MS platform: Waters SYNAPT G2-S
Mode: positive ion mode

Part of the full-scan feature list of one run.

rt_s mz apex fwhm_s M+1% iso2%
1121 652.4081 6.2e2 49 - -
1121 499.1511 5.6e2 89 - -
1121 551.5026 5.1e2 146 - -
1121 584.4698 4.8e2 146 - -
1121 690.2004 4.5e2 24 - -
1121 789.6331 3.6e2 25 - -
1121 111.0920 3.6e2 29 - -
1121 369.4268 3.4e2 52 - -
1121 202.1798 3.4e2 28 - -
1124 512.4137 8.6e2 102 - -
1124 723.5056 8.2e2 166 - -
1124 848.7607 7.6e2 28 - -
1124 564.3563 6.4e2 131 - -
1124 786.6015 6.2e2 53 - -
1124 309.1880 6.0e2 53 - -
1124 341.3513 5.7e2 293 - -
1124 328.2110 4.5e2 82 - -
1124 299.1620 4.3e2 53 - -
1124 603.5317 4.1e2 50 - -
1124 833.7373 3.4e2 40 - -
1124 252.1695 3.3e2 49 - -
1124 807.7199 3.3e2 32 - -
1124 151.1234 3.2e2 65 - -
1129 726.2254 1.7e3 52 - -
1129 371.2263 1.2e3 208 - -
1129 231.2504 9.3e2 130 - -
1129 210.1580 8.2e2 45 - -
1129 343.2947 6.5e2 208 - -
1129 821.7356 6.0e2 77 - -
1129 614.4800 5.8e2 57 - -
1129 708.1279 5.4e2 32 - -
1129 621.3927 4.3e2 45 - -
1129 165.1386 4.0e2 85 - -
1129 194.1175 4.0e2 57 - -
1129 154.1226 2.7e2 33 - -
1132 441.3189 5.6e2 130 - -
1132 690.1904 5.4e2 57 - -
1132 658.5102 5.2e2 77 - -
1132 694.1786 5.0e2 97 - -
1132 546.3963 4.9e2 166 - -
1132 786.5886 4.8e2 90 - -
1132 274.1697 4.5e2 25 - -
1132 477.3016 4.3e2 28 - -
1132 181.1583 4.2e2 109 - -
1132 265.0198 3.8e2 65 - -
1132 379.1910 3.5e2 80 - -
1137 225.1608 7.1e2 24 - -
1137 520.1373 6.1e2 154 - -
1137 371.0997 6.0e2 89 - -
1137 170.1651 6.0e2 52 - -
1137 415.2516 5.8e2 65 - -
1137 834.7542 5.2e2 65 - -
1137 311.2036 4.7e2 110 - -
1137 147.0659 3.9e2 45 - -
1137 418.0326 3.8e2 60 - -
1137 208.1331 3.1e2 28 - -
1141 388.3926 9.3e2 309 - -
1141 237.1595 5.6e2 73 - -
1141 371.3237 5.4e2 121 - -
1141 512.4071 5.3e2 45 - -
1141 754.2403 5.2e2 32 - -
1141 407.3370 5.0e2 72 - -
1141 615.1830 4.7e2 42 - -
1141 324.2319 3.7e2 57 - -
1141 134.0689 3.3e2 37 - -
1141 577.5150 2.9e2 35 - -
1141 665.4585 2.8e2 65 - -
1146 346.3090 1.2e3 134 - -
1146 407.3348 6.4e2 82 - -
1146 259.2823 6.2e2 114 - -
1146 235.1804 5.2e2 20 - -
1146 793.6944 4.2e2 17 - -
1146 496.4183 3.9e2 105 - -
1146 523.5985 3.5e2 65 - -
1149 804.2513 9.5e2 52 - -
1149 711.2058 5.9e2 64 - -
1149 600.4646 5.5e2 147 - -
1149 315.1765 5.1e2 109 - -
1149 149.0829 5.1e2 119 - -
1149 318.2783 4.0e2 52 - -
1149 607.3883 3.8e2 85 - -
1149 157.1340 2.7e2 28 - -
1153 459.4735 1.3e3 94 - -
1153 519.1373 8.6e2 94 - -
1153 236.1999 4.9e2 52 - -
1153 351.0967 4.6e2 44 - -
1153 193.1714 4.1e2 20 - -
1153 210.1753 3.8e2 32 - -
1157 327.0772 1.0e3 191 - -
1157 286.3102 8.2e2 216 - -
1157 327.3803 7.0e2 204 - -
1157 764.2030 6.8e2 49 - -
1157 250.1901 5.7e2 92 - -
1157 362.3679 5.4e2 20 - -
1157 119.0857 4.1e2 57 - -
1157 409.2722 4.0e2 37 - -
1157 768.6964 3.9e2 42 - -
1157 147.0910 3.4e2 37 - -
1157 223.1797 3.0e2 37 - -
1157 688.4811 2.8e2 40 - -
1161 347.3145 6.3e2 28 - -
1161 797.7388 4.8e2 25 - -
1161 564.3603 4.7e2 57 - -
1161 320.2932 4.6e2 85 - -
1161 740.4623 4.2e2 77 - -
1161 207.1481 3.7e2 53 - -
1161 327.9670 3.7e2 28 - -
1161 833.7296 3.5e2 28 - -
1161 701.4146 3.2e2 45 - -
1161 557.4454 2.6e2 35 - -
1166 707.1382 5.8e2 17 - -
1166 391.3410 5.4e2 142 - -
1166 700.5595 3.8e2 42 - -
1166 845.6972 3.7e2 53 - -
1166 164.1069 3.5e2 49 - -
1166 291.1413 3.0e2 42 - -
1169 781.1462 1.6e3 97 - -
1169 417.0316 9.8e2 49 - -
1169 787.6072 5.3e2 89 - -
1169 282.2057 4.6e2 65 - -
1169 431.0857 4.2e2 65 - -
1169 435.3662 3.7e2 28 - -
1169 125.0818 3.7e2 40 - -
1169 319.2811 3.6e2 32 - -
1169 238.1919 3.5e2 50 - -
1169 502.3676 3.4e2 52 - -
1174 837.2171 6.6e2 53 82 -
1174 178.1432 5.1e2 65 - -
1174 732.5400 5.1e2 69 - -
1174 320.7157 4.6e2 158 - -
1174 499.1477 4.6e2 45 - -
1174 377.3238 2.8e2 28 - -
1174 127.1120 2.6e2 45 - -
1178 837.2434 1.0e3 57 - -
1178 307.2009 5.1e2 110 - -
1178 556.4450 4.6e2 37 - -
1178 809.7411 4.0e2 28 - -
1178 424.3632 4.0e2 32 - -
1178 373.2214 3.5e2 37 - -
1178 381.2486 3.2e2 65 - -
1181 631.1097 6.9e2 353 - -
1181 223.2172 6.5e2 105 - -
1181 805.2421 5.6e2 114 - -
1181 241.2722 5.3e2 109 - -
1181 218.1081 4.9e2 94 - -
1181 652.4097 4.3e2 70 - -
1181 477.3000 4.3e2 17 - -
1181 285.2891 3.8e2 32 - -
1181 274.1693 3.6e2 37 - -
1186 608.3844 7.0e2 233 - -
1186 489.3155 5.3e2 65 - -
1186 335.1659 4.8e2 65 - -
1186 835.7425 4.4e2 97 - -
1186 220.1682 4.2e2 35 - -
1186 552.6322 3.4e2 33 - -
1186 810.7341 3.2e2 24 - -
1189 312.3614 6.5e2 221 - -
1189 786.5935 5.5e2 93 - -
1189 696.4317 5.5e2 65 - -
1189 101.0602 5.1e2 65 - -
1189 402.4083 4.4e2 37 - -
1189 344.9930 3.4e2 35 - -
1189 783.7183 2.9e2 52 - -
1189 134.0698 2.8e2 25 - -
1194 689.2077 6.9e2 49 - -
1194 822.7537 6.5e2 60 - -
1194 468.3873 6.1e2 154 - -
1194 211.1811 4.5e2 72 - -
1194 476.3090 4.5e2 49 - -
1194 764.2202 4.4e2 32 - -
1194 834.7500 4.2e2 90 - -
1194 349.3284 3.4e2 45 - -
1194 207.1492 2.6e2 25 - -
1198 369.4264 4.5e2 21 - -
1198 413.2635 4.2e2 61 - -
1198 817.6663 3.6e2 28 - -
1198 570.5969 3.3e2 35 - -
1198 261.1951 3.3e2 32 - -
1198 831.6836 2.8e2 32 - -
1202 119.0885 4.0e2 33 - -
1202 290.1742 3.8e2 57 - -
1202 233.1623 3.2e2 37 - -
1202 393.2088 2.9e2 28 - -
1202 731.1286 2.8e2 28 - -
1202 847.7494 2.8e2 40 - -
1202 124.1127 2.5e2 48 - -
1206 280.1896 7.8e2 338 - -
1206 849.7659 6.6e2 40 - -
1206 212.1645 3.8e2 53 - -
1206 672.5207 3.6e2 37 - -
1206 125.0962 3.5e2 25 - -
1206 389.3961 2.9e2 33 - -
1209 328.2084 8.3e2 41 - -
1209 252.1704 6.1e2 72 - -
1209 271.1512 5.7e2 195 - -
1209 129.1025 5.4e2 65 - -
1209 311.1170 4.6e2 37 - -
1209 343.0140 4.3e2 48 - -
1209 632.1108 3.7e2 65 - -
1209 355.2179 2.3e2 24 - -
1214 170.1288 7.1e2 45 - -
1214 782.1523 6.8e2 25 - -
1214 286.3075 6.4e2 33 - -
1214 564.3525 4.9e2 85 - -
1214 292.1897 4.7e2 102 - -
1214 374.3420 3.9e2 37 - -
1214 673.3379 3.3e2 28 - -
1214 540.4402 3.2e2 45 - -
1218 432.2786 5.8e2 219 - -
1218 280.0997 3.4e2 28 - -
1218 329.1914 3.2e2 28 - -
1223 663.4598 1.0e3 60 - -
1223 375.2113 9.3e2 82 - -
1223 710.2086 8.5e2 57 - -
1223 689.2054 5.7e2 24 - -
1223 210.1761 3.8e2 33 - -
1223 324.9880 2.9e2 65 - -
1223 399.3568 2.9e2 35 - -
1223 427.3883 2.7e2 52 - -
1226 804.2402 1.7e3 182 - -
1231 824.7517 6.0e2 77 - -
1231 567.3263 5.0e2 77 - -
1231 489.3116 4.5e2 25 - -
1231 502.3715 3.9e2 40 - -
1231 175.1455 3.8e2 25 - -
1231 371.2316 3.8e2 25 - -
1231 405.2210 3.4e2 41 - -
1231 759.5088 2.4e2 25 - -
1234 556.4361 6.2e2 98 - -
1234 246.1246 3.9e2 117 - -
1234 369.4267 3.7e2 25 - -
1234 792.6756 3.6e2 37 - -
1234 809.7278 3.5e2 40 - -
1234 797.7353 3.2e2 57 - -
1238 727.2234 1.9e3 97 - -
1238 155.0870 6.8e2 40 - -
1238 483.2196 4.8e2 53 - -
1238 267.9964 3.3e2 48 - -
1238 570.5955 3.3e2 15 - -
1238 644.4926 3.1e2 24 - -
1238 424.3576 2.5e2 33 - -
1243 497.2329 1.1e3 45 - -
1243 268.2628 8.2e2 219 - -
1243 117.1136 5.5e2 52 - -
1243 328.2103 5.0e2 130 - -
1243 517.3508 3.2e2 32 - -
1246 371.0653 7.3e2 33 - -
1246 693.4499 5.3e2 25 - -
1246 363.3125 4.4e2 53 - -
1246 320.2910 3.9e2 52 - -
1251 728.2221 8.9e2 117 - -
1251 614.1890 4.8e2 37 - -
1251 235.1802 2.9e2 65 - -
1251 170.1640 2.9e2 40 - -
1254 804.2291 8.4e2 52 63 -
1254 752.2451 8.1e2 15 - -
1254 262.1817 4.8e2 32 - -
1254 547.3584 3.6e2 33 - -
1254 459.2712 3.3e2 32 - -
1259 822.7415 4.9e2 40 - -
1259 523.6004 4.4e2 109 - -
1259 696.4339 4.1e2 48 - -
1259 788.6059 4.1e2 125 - -
1259 237.0787 3.6e2 28 - -
1259 423.2399 2.8e2 28 - -
1259 751.5608 2.6e2 28 - -
1263 722.5150 1.3e3 52 - -
1263 155.1541 2.8e2 57 - -
1263 137.0961 2.4e2 70 - -
1266 328.2051 6.5e2 53 - -
1266 416.0385 5.9e2 37 - -
1266 782.7122 4.7e2 33 - -
1266 808.7279 4.6e2 45 - -
1266 291.9927 4.0e2 48 - -
1266 838.2409 3.8e2 45 - -
1266 290.1729 3.6e2 32 - -
1266 173.0796 3.3e2 28 - -
1266 400.9861 2.6e2 20 - -
1271 285.3378 7.5e2 33 - -
1271 533.3395 7.1e2 72 - -
1271 280.1907 4.2e2 57 - -
1271 600.4694 3.7e2 80 - -
1271 270.3144 3.5e2 60 - -
1271 811.7486 3.5e2 85 - -
1271 149.0966 3.1e2 28 - -
1271 241.2326 3.0e2 48 - -
1274 621.3949 6.0e2 90 - -
1274 611.3535 4.8e2 80 - -
1274 564.3545 4.5e2 21 - -
1274 516.5385 3.8e2 134 - -
1274 731.1342 3.8e2 40 - -
1274 658.5090 3.7e2 73 - -
1274 805.4153 3.2e2 50 - -
1274 236.2002 2.5e2 48 - -
1279 453.2103 1.4e3 40 - -
1279 162.0916 5.4e2 137 - -
1279 820.7416 4.3e2 45 - -
1279 489.3114 3.7e2 33 - -
1279 323.1290 3.5e2 65 - -
1279 389.2501 3.4e2 82 - -
1283 764.2088 6.5e2 114 - -
1283 222.1697 6.1e2 60 - -
1283 796.7367 5.2e2 98 - -
1283 165.1387 4.0e2 85 - -
1283 633.1094 3.6e2 77 - -
1283 284.0263 3.5e2 28 - -
1283 632.1087 3.3e2 60 - -
1283 655.3771 3.1e2 41 - -
1287 415.2509 7.7e2 41 - -
1287 182.1726 6.2e2 142 - -
1287 787.6001 4.8e2 73 - -
1287 831.6753 4.8e2 62 - -
1287 349.3282 3.6e2 20 - -
1287 570.5947 3.4e2 65 - -
1287 277.1917 2.9e2 41 - -
1291 515.5353 1.7e3 394 - -
1291 551.6229 1.3e3 32 28 -
1291 837.7611 5.6e2 147 - -
1291 605.3982 4.5e2 118 - -
1291 821.7381 4.3e2 77 - -
1291 505.1026 4.0e2 45 - -
1291 551.4999 3.5e2 40 - -
1295 374.3402 4.5e2 110 - -
1295 184.1688 4.0e2 48 - -
1295 644.4896 3.8e2 40 - -
1295 287.1230 2.8e2 28 - -
1299 804.2498 8.5e2 40 - -
1299 817.6592 5.5e2 195 - -
1299 237.1597 5.2e2 80 - -
1299 836.7526 4.7e2 24 - -
1299 665.4551 4.2e2 114 - -
1299 430.2417 4.2e2 48 - -
1299 213.2393 3.3e2 70 - -
1303 837.2183 6.2e2 40 - -
1303 849.7696 4.6e2 77 - -
1303 166.1076 3.3e2 37 - -
1308 315.1747 6.1e2 32 - -
1308 701.4069 6.0e2 62 - -
1308 388.2531 5.0e2 93 - -
1308 810.7431 5.0e2 90 - -
1308 672.5233 4.5e2 33 - -
1308 173.0779 4.2e2 89 - -
1308 224.0577 3.9e2 50 - -
1308 664.4649 3.8e2 37 - -
1308 693.4490 3.5e2 45 - -
1308 311.2016 3.4e2 64 - -
1308 329.1919 3.4e2 85 - -
1311 114.8933 1.2e3 109 - -
1311 723.5109 7.0e2 106 - -
1311 665.4170 6.1e2 69 - -
1311 207.1484 3.7e2 82 - -
1311 843.6761 3.5e2 48 - -
1311 431.0835 3.3e2 102 - -
1311 615.1773 2.6e2 32 - -
1316 246.1252 5.6e2 73 - -
1316 129.1023 5.4e2 70 - -
1316 212.1641 4.4e2 125 - -
1316 815.6526 3.3e2 32 - -
1316 509.3520 3.0e2 48 - -
1316 299.1602 2.9e2 37 - -
1319 357.0633 8.3e2 28 - -
1319 537.1561 8.2e2 28 - -
1319 354.2858 5.4e2 37 - -
1319 365.1342 4.5e2 219 - -
1319 296.2951 4.5e2 40 - -
1319 250.1894 4.1e2 65 - -
1319 805.2427 4.1e2 33 - -
1319 184.1802 3.9e2 32 - -
1323 711.2012 5.6e2 28 - -
1323 763.1966 4.9e2 69 - -
1323 621.3543 4.0e2 37 - -
1323 261.1961 3.7e2 93 - -
1328 459.4736 1.3e3 239 - -
1328 673.3376 5.9e2 97 - -
1328 280.1883 4.9e2 28 - -
1328 335.1247 4.7e2 62 - -
1328 605.3978 4.2e2 37 - -
1328 381.2492 2.9e2 52 - -
1328 577.3752 2.8e2 32 - -
1331 822.7531 6.2e2 90 - -
1331 611.3475 4.7e2 53 - -
1331 838.7742 4.5e2 93 - -
1331 836.7629 3.8e2 41 - -
1336 752.2427 9.4e2 33 - -
1336 727.2341 7.2e2 37 - -
1336 322.1326 6.0e2 150 - -
1336 231.2522 4.6e2 70 - -
1336 540.4436 4.6e2 57 - -
1336 343.0116 4.5e2 45 - -
1336 473.3211 4.1e2 60 - -
1336 262.1803 3.9e2 65 - -
1336 651.1350 3.0e2 24 - -
1336 181.1579 2.6e2 28 - -
1339 230.1521 6.6e2 28 - -
1339 556.4394 6.0e2 142 - -
1339 728.2163 5.9e2 37 - -
1339 409.2715 5.1e2 77 - -
1339 729.2203 4.6e2 77 - -
1339 170.1177 3.6e2 33 - -
1339 401.2096 3.3e2 33 - -
